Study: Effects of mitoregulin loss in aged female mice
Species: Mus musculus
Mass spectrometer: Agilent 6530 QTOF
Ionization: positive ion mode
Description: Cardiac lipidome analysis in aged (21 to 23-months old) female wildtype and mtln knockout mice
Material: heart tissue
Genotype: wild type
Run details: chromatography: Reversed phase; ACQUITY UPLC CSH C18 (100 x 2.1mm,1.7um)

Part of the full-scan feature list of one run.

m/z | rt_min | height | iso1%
132.077 | 0.73 | 7.0e5 | -
243.184 | 0.73 | 6.3e5 | 28
221.170 | 0.73 | 1.5e5 | 27
265.197 | 0.73 | 6.3e4 | 31
485.360 | 0.75 | 6.7e5 | 27
441.333 | 0.75 | 7.7e4 | 27
315.205 | 0.75 | 7.4e4 | 34
263.146 | 0.75 | 6.2e4 | 11
529.385 | 0.75 | 4.4e4 | 30
384.774 | 0.76 | 7.4e5 | 45
162.113 | 0.76 | 3.5e5 | 8
229.155 | 0.76 | 2.0e5 | 12
362.760 | 0.76 | 1.7e5 | 43
406.787 | 0.76 | 7.1e4 | 52
202.181 | 0.77 | 9.7e5 | 12
768.539 | 0.77 | 1.6e5 | 45
346.223 | 0.77 | 1.4e5 | 18
104.107 | 0.77 | 1.3e5 | 6
629.402 | 0.77 | 1.2e5 | 32
160.133 | 0.77 | 9.2e4 | 9
204.123 | 0.77 | 6.9e4 | 11
256.852 | 0.77 | 5.7e4 | -
246.206 | 0.77 | 5.3e4 | 14
302.197 | 0.77 | 3.3e4 | 17
585.375 | 0.77 | 2.7e4 | 32
724.511 | 0.77 | 2.6e4 | 43
126.022 | 0.77 | 2.6e4 | -
158.154 | 0.77 | 2.6e4 | 11
154.058 | 0.77 | 2.5e4 | -
170.032 | 0.78 | 3.9e4 | 6
316.213 | 0.79 | 1.2e6 | 18
272.186 | 0.79 | 6.3e4 | 16
360.238 | 0.79 | 5.4e4 | 22
322.213 | 0.79 | 3.0e4 | 37
599.392 | 0.82 | 8.4e5 | 36
248.222 | 0.82 | 4.4e5 | 13
123.055 | 0.82 | 1.4e5 | 7
456.795 | 0.82 | 1.0e5 | 53
643.417 | 0.82 | 4.2e4 | 34
637.347 | 0.82 | 3.6e4 | 33
912.580 | 0.82 | 3.5e4 | 51
434.781 | 0.82 | 2.5e4 | 52
221.111 | 0.83 | 1.7e6 | 14
300.200 | 0.83 | 3.3e5 | 35
460.255 | 0.83 | 1.2e5 | 23
555.365 | 0.83 | 6.3e4 | 34
278.186 | 0.83 | 5.4e4 | 35
279.116 | 0.83 | 2.4e4 | 19
348.211 | 0.84 | 2.8e5 | 21
504.349 | 0.84 | 6.7e4 | 58
548.376 | 0.84 | 3.2e4 | 63
1051.716 | 0.84 | 3.1e4 | 61
567.364 | 0.84 | 3.0e4 | 33
336.569 | 0.84 | 2.8e4 | 67
351.913 | 0.84 | 2.4e4 | -
238.100 | 0.85 | 5.3e5 | 13
526.363 | 0.85 | 2.9e5 | 64
133.076 | 0.85 | 1.5e5 | 9
463.802 | 0.86 | 4.2e4 | 60
514.327 | 0.86 | 3.9e4 | -
351.245 | 0.88 | 1.0e5 | 64
224.086 | 0.88 | 8.2e4 | 13
358.258 | 0.88 | 5.0e4 | 22
165.048 | 0.88 | 4.6e4 | 11
372.222 | 0.88 | 4.0e4 | 45
441.790 | 0.89 | 6.4e5 | 51
882.571 | 0.89 | 2.8e5 | 49
743.434 | 0.89 | 8.0e4 | 40
419.776 | 0.90 | 7.7e4 | 51
294.862 | 0.90 | 3.6e4 | 67
430.245 | 0.91 | 4.7e5 | 21
462.245 | 0.91 | 4.0e4 | 28
574.286 | 0.91 | 3.3e4 | 29
513.354 | 0.92 | 8.0e4 | -
598.382 | 0.92 | 5.8e4 | 67
257.185 | 0.92 | 3.3e4 | -
244.191 | 0.94 | 3.9e4 | 14
226.180 | 0.94 | 2.8e4 | 19
179.064 | 0.95 | 5.5e4 | 11
399.266 | 0.95 | 3.4e4 | 11
641.438 | 0.96 | 3.5e4 | 39
398.771 | 0.98 | 3.9e4 | 15
857.464 | 0.99 | 2.4e4 | 45
513.811 | 1.01 | 7.5e4 | 21
655.400 | 1.01 | 4.6e4 | 75
713.424 | 1.02 | 3.7e5 | 38
357.216 | 1.02 | 1.0e5 | 42
605.392 | 1.02 | 2.5e4 | 73
205.080 | 1.03 | 1.1e6 | 13
266.158 | 1.03 | 2.5e4 | -
583.380 | 1.04 | 5.1e5 | 69
389.255 | 1.04 | 1.4e5 | 68
228.196 | 1.04 | 6.7e4 | -
1165.747 | 1.04 | 6.5e4 | 66
561.366 | 1.04 | 5.8e4 | 64
234.178 | 1.05 | 3.0e4 | 31
505.325 | 1.08 | 6.9e4 | 26
504.330 | 1.08 | 6.6e4 | -
252.167 | 1.08 | 4.2e4 | 32
698.390 | 1.08 | 2.8e4 | 50
667.952 | 1.11 | 5.9e4 | 82
711.407 | 1.13 | 2.6e4 | 41
445.638 | 1.14 | 7.2e4 | 79
299.121 | 1.14 | 6.9e4 | 19
462.813 | 1.14 | 4.1e4 | 52
472.291 | 1.16 | 4.6e4 | -
570.827 | 1.16 | 2.4e4 | 63
453.168 | 1.17 | 2.1e5 | 23
546.284 | 1.17 | 2.5e4 | -
514.318 | 1.18 | 5.7e4 | 30
652.299 | 1.18 | 2.7e4 | 40
638.289 | 1.18 | 2.6e4 | 40
619.284 | 1.20 | 5.2e4 | 38
867.374 | 1.21 | 2.9e5 | 50
432.240 | 1.23 | 6.3e6 | 28
415.213 | 1.23 | 5.6e6 | 27
846.446 | 1.23 | 1.8e6 | 54
502.318 | 1.23 | 7.0e5 | 39
516.333 | 1.23 | 3.1e5 | 32
119.086 | 1.23 | 1.3e5 | 10
281.138 | 1.23 | 8.1e4 | 17
488.301 | 1.23 | 7.4e4 | 30
397.202 | 1.23 | 5.1e4 | 25
295.118 | 1.23 | 5.1e4 | 18
851.400 | 1.24 | 1.9e5 | 50
498.806 | 1.26 | 1.6e5 | 58
996.602 | 1.26 | 1.3e5 | 54
853.405 | 1.28 | 2.6e4 | -
461.273 | 1.33 | 4.2e4 | -
460.271 | 1.36 | 1.5e5 | -
724.969 | 1.39 | 1.3e5 | 87
393.757 | 1.39 | 8.3e4 | 47
786.505 | 1.39 | 7.2e4 | 45
483.649 | 1.40 | 1.0e5 | 85
394.756 | 1.40 | 3.4e4 | 43
755.469 | 1.46 | 2.7e4 | 45
437.194 | 1.47 | 1.1e5 | 25
334.178 | 1.53 | 6.2e4 | 19
567.365 | 1.60 | 1.1e5 | 33
640.396 | 1.69 | 2.2e5 | 75
427.267 | 1.69 | 5.0e4 | 75
437.374 | 1.72 | 1.2e5 | 27
459.356 | 1.73 | 3.6e4 | -
433.178 | 1.74 | 5.1e4 | 26
450.204 | 1.74 | 4.6e4 | 27
372.311 | 1.74 | 3.1e4 | 23
568.343 | 1.78 | 3.8e4 | 32
850.544 | 1.80 | 1.9e5 | 48
425.776 | 1.80 | 1.1e5 | 48
540.363 | 1.80 | 2.7e4 | -
617.357 | 1.90 | 8.5e4 | 34
535.346 | 1.91 | 7.4e4 | 59
398.327 | 1.94 | 3.9e4 | 26
519.828 | 1.98 | 2.6e4 | 22
520.338 | 2.00 | 7.0e4 | 25
578.041 | 2.03 | 3.4e4 | 24
578.376 | 2.07 | 3.6e4 | 58
424.342 | 2.14 | 8.5e4 | 26
454.374 | 2.21 | 2.4e4 | 27
410.347 | 2.23 | 2.6e4 | 24
604.387 | 2.37 | 1.8e5 | 35
609.341 | 2.37 | 3.8e4 | 36
496.342 | 2.40 | 5.6e5 | 25
518.323 | 2.40 | 4.0e4 | 24
522.339 | 2.43 | 3.0e4 | -
781.985 | 2.44 | 7.2e4 | 90
521.660 | 2.44 | 5.0e4 | 91
567.365 | 2.53 | 3.5e4 | 66
400.343 | 2.55 | 1.5e5 | 24
564.296 | 2.55 | 3.4e4 | 37
529.400 | 2.59 | 1.2e5 | 27
450.772 | 2.62 | 3.7e4 | 50
522.352 | 2.62 | 3.4e4 | 27
900.535 | 2.62 | 3.0e4 | 50
574.320 | 2.75 | 5.3e4 | 39
676.936 | 2.75 | 2.6e4 | 76
426.359 | 2.76 | 1.4e5 | 26
482.406 | 2.95 | 2.7e4 | 27
438.379 | 2.96 | 2.9e4 | -
376.319 | 3.03 | 2.7e4 | -
336.326 | 3.04 | 3.2e4 | 25
439.303 | 3.09 | 1.2e5 | 24
417.321 | 3.09 | 5.5e4 | 25
399.310 | 3.09 | 5.0e4 | 25
434.347 | 3.09 | 2.6e4 | 25
352.321 | 3.20 | 6.9e4 | 24
374.303 | 3.20 | 3.5e4 | 25
548.302 | 3.36 | 2.0e5 | 34
531.275 | 3.38 | 1.6e5 | 34
618.380 | 3.38 | 1.4e5 | 39
632.395 | 3.38 | 5.8e4 | 41
616.052 | 3.45 | 2.5e4 | 109
524.373 | 3.51 | 7.5e5 | 28
546.354 | 3.51 | 8.9e4 | 26
428.374 | 3.59 | 5.9e4 | 25
592.363 | 3.59 | 3.5e4 | 68
481.314 | 3.65 | 2.2e5 | 27
476.358 | 3.65 | 1.3e5 | 27
459.332 | 3.65 | 6.8e4 | 27
441.321 | 3.65 | 6.6e4 | 27
